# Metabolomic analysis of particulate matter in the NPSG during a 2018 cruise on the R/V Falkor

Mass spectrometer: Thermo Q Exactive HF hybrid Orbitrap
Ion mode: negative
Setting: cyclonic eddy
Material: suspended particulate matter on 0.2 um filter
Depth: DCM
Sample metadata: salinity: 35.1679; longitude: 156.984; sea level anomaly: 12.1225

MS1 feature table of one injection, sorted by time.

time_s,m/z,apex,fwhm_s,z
940,121.051,5.0e5,14,-
940,130.040,4.9e5,13,-
940,118.040,4.9e5,12,-
940,157.051,4.0e5,13,-
940,146.035,1.9e5,11,-
940,198.078,1.5e5,13,-
940,135.056,1.1e5,9,-
941,120.056,5.1e5,14,-
941,93.033,3.3e5,122,-
941,61.027,2.8e5,26,-
941,116.024,1.4e5,13,-
941,225.089,1.4e5,10,-
941,120.019,1.2e5,8,-
941,108.056,1.0e5,8,-
941,119.060,9.5e4,8,-
942,102.988,3.8e5,125,-
942,103.039,1.4e5,126,-
942,61.004,1.1e5,6,-
942,191.056,1.0e5,11,-
942,149.994,9.7e4,17,-
943,98.966,3.8e5,6,-
943,97.065,1.2e5,48,-
944,68.013,7.3e5,5,-
944,90.009,3.6e5,10,-
944,138.066,2.6e5,5,-
944,137.035,2.0e5,4,-
944,216.089,1.9e5,12,-
944,190.073,1.8e5,12,-
944,133.040,1.7e5,14,-
944,96.056,1.7e5,8,-
944,184.062,1.5e5,11,-
944,166.061,1.5e5,13,-
944,178.061,1.3e5,9,-
946,61.002,5.2e5,5,-
946,116.019,1.1e5,25,-
947,243.124,9.2e4,10,-
949,165.019,1.5e5,22,-
950,209.009,1.7e5,14,-
950,187.097,9.2e4,11,-
951,89.023,1.7e5,24,-
952,284.268,1.2e5,13,-
953,130.040,7.0e5,4,-
953,157.051,7.0e5,5,-
953,90.009,6.6e5,5,-
953,133.051,5.6e5,4,-
953,122.035,5.5e5,5,-
953,175.062,4.1e5,5,-
953,93.008,3.9e5,4,-
953,121.040,3.6e5,5,-
953,144.056,3.4e5,5,-
953,146.071,2.6e5,12,-
953,173.082,2.6e5,6,-
953,172.062,2.6e5,12,-
953,133.040,2.5e5,4,-
953,202.073,2.2e5,5,-
953,96.056,1.7e5,18,-
953,210.908,1.5e5,6,-
953,111.019,1.4e5,17,-
953,133.059,1.3e5,6,-
954,60.870,5.3e5,7,-
955,94.963,1.3e5,60,-
956,60.982,7.1e5,9,-
956,60.979,1.5e5,12,-
956,213.149,1.2e5,16,-
957,160.979,1.0e5,12,-
957,60.957,3.0e5,99,-
958,60.870,5.1e5,18,-
958,117.003,1.1e5,35,-
959,61.037,1.3e5,8,-
959,157.086,1.0e5,5,-
960,243.124,9.3e4,9,-
961,60.967,6.1e5,8,-
961,61.017,2.9e5,5,-
962,61.017,6.6e5,5,-
962,60.974,1.3e5,22,-
963,116.927,6.7e5,35,-
963,80.964,5.0e5,37,-
963,94.029,1.2e5,14,-
963,149.994,1.2e5,11,-
964,163.062,5.9e5,5,-
964,134.035,5.3e5,6,-
964,90.009,4.5e5,4,-
964,135.055,1.5e5,7,-
964,158.008,1.5e5,81,-
964,72.008,1.2e5,25,-
964,219.087,1.2e5,22,-
964,134.071,1.1e5,12,-
965,214.071,3.6e5,111,-
965,97.065,1.1e5,10,-
965,113.035,9.9e4,21,-
965,152.046,9.8e4,6,-
965,100.003,9.6e4,10,-
966,227.418,1.7e5,15,-
966,194.905,1.0e5,15,-
966,139.050,9.3e4,11,-
967,108.039,1.1e5,5,-
967,226.054,9.4e4,15,-
968,138.937,1.3e5,59,-
972,60.974,1.9e5,21,-
972,138.019,9.2e4,13,-
973,98.966,4.2e5,20,-
973,61.027,2.4e5,29,-
973,135.055,1.8e5,13,-
974,83.993,1.1e5,7,-
976,171.102,1.2e5,41,-
977,118.040,6.7e5,11,-
977,90.009,5.8e5,5,-
977,216.089,2.4e5,14,-
977,185.082,2.0e5,4,-
977,187.097,1.2e5,10,-
979,133.984,5.4e5,252,1
979,60.870,4.7e5,6,-
979,61.017,1.7e5,9,-
979,87.019,9.0e4,17,-
981,105.045,7.2e5,5,-
981,157.051,6.6e5,6,-
981,159.067,6.1e5,6,-
981,90.009,5.5e5,5,-
981,133.051,5.3e5,6,-
981,110.035,4.7e5,6,-
981,93.008,4.7e5,5,-
981,187.062,4.5e5,5,-
981,162.067,4.5e5,5,-
981,177.077,4.2e5,5,-
981,108.019,4.0e5,5,-
981,172.062,3.3e5,5,-
981,160.051,3.3e5,8,-
981,147.067,3.2e5,17,-
981,99.019,3.0e5,6,-
981,61.036,2.9e5,37,-
981,133.040,2.7e5,15,-
981,190.073,2.6e5,5,-
981,164.046,2.6e5,13,-
981,108.056,2.1e5,8,-
981,94.029,1.9e5,9,-
981,174.067,1.9e5,8,-
981,166.061,1.8e5,9,-
981,138.030,1.8e5,7,-
981,100.039,1.5e5,43,-
981,84.019,1.4e5,11,-
981,97.065,1.3e5,20,-
981,231.088,1.2e5,10,-
981,110.024,1.2e5,8,-
981,243.124,1.1e5,15,-
981,160.062,1.0e5,15,-
982,171.067,6.3e5,5,-
982,130.040,6.2e5,6,-
982,66.009,5.7e5,6,-
982,107.024,5.6e5,5,-
982,82.040,5.2e5,8,-
982,150.066,5.1e5,6,-
982,175.062,4.7e5,6,-
982,186.078,3.8e5,5,-
982,149.046,3.7e5,10,-
982,189.078,3.4e5,7,-
982,121.040,3.2e5,6,-
982,119.024,3.0e5,6,-
982,161.046,2.5e5,10,-
982,137.035,2.3e5,14,-
982,116.024,2.3e5,13,-
982,150.030,1.9e5,5,-
982,152.046,1.8e5,15,-
982,134.071,1.8e5,7,-
982,123.019,1.6e5,12,-
982,113.035,1.5e5,6,-
982,83.993,1.3e5,6,-
982,165.078,1.2e5,37,-
982,76.003,1.2e5,5,-
982,94.992,1.2e5,41,-
982,112.039,1.2e5,6,-
982,127.050,1.1e5,5,-
982,174.941,9.0e4,26,-
983,82.029,6.9e5,6,-
983,124.051,4.4e5,5,-
983,123.055,4.1e5,6,-
983,96.008,2.7e5,5,-
983,138.066,2.4e5,14,-
983,60.974,1.7e5,15,-
983,96.056,1.6e5,36,-
983,191.057,1.5e5,95,-
983,203.093,1.4e5,76,-
983,219.088,1.0e5,7,-
983,289.130,1.0e5,26,-
983,128.034,9.2e4,17,-
986,184.007,1.1e5,11,-
986,135.982,9.1e4,13,-
987,348.870,1.4e5,30,-
987,171.138,1.2e5,30,-
988,227.414,1.9e5,24,-
988,207.953,1.1e5,6,-
991,83.049,1.1e5,14,-
993,227.417,1.9e5,39,-
994,61.009,1.7e5,45,-
996,98.955,3.8e5,29,-
996,94.956,1.0e5,16,-
997,60.974,1.7e5,26,-
997,113.035,1.1e5,14,-
998,60.870,5.4e5,5,-
998,72.008,1.2e5,21,-
999,166.061,1.4e5,27,-
